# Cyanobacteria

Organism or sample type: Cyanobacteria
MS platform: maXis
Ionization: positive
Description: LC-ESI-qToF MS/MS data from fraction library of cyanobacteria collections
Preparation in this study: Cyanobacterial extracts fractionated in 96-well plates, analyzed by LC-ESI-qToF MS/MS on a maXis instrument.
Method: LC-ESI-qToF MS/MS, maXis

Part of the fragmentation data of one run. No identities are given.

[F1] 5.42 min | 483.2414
strong (>30%): 480.232 481.229
medium (5-30%): 109.031 439.208 443.255 483.239
weak (<5%): 315.149 369.147 401.184 442.271

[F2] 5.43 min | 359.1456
strong (>30%): 303.084
medium (5-30%): 304.087 359.146
weak (<5%): 170.966 357.149

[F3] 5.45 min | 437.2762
strong (>30%): 303.084 437.276
medium (5-30%): 127.125 158.970 175.152 328.192 359.144 360.142 369.900 382.045

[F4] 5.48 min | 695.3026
strong (>30%): 303.084 359.146
medium (5-30%): 304.088 360.151 361.235
weak (<5%): 155.032 238.937 306.091 361.152 364.286

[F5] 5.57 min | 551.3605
strong (>30%): 263.130 295.155 313.168 331.176 551.360
medium (5-30%): 264.139 281.140 282.144 296.156 299.156

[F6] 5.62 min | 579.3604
strong (>30%): 301.171 579.358
medium (5-30%): 109.103 236.197 242.285 280.191 301.224 302.175 319.218 511.221

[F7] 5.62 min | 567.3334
strong (>30%): 279.104 297.113 329.141 567.333
medium (5-30%): 295.121 311.130 313.131 342.155 535.309 536.309

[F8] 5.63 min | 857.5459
strong (>30%): 301.174 857.545
medium (5-30%): 190.772 302.181 478.233 479.223 480.233 579.359 580.363
weak (<5%): 200.051

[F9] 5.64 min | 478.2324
strong (>30%): 478.232
medium (5-30%): 279.188 301.174
weak (<5%): 166.002 187.032 223.096 242.216 334.117 340.089 391.238

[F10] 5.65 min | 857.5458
strong (>30%): 301.175 857.542
medium (5-30%): 302.177 303.178 304.182 479.234 579.363 580.361 601.371
weak (<5%): 440.192

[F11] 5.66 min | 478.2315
strong (>30%): 478.232
weak (<5%): 154.091 162.061 301.135 351.183 360.183 454.792 457.253 460.331 475.338

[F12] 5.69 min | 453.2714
strong (>30%): 424.223 453.271
medium (5-30%): 136.076 164.070 198.066 200.045 218.055 425.230
weak (<5%): 122.063 182.052
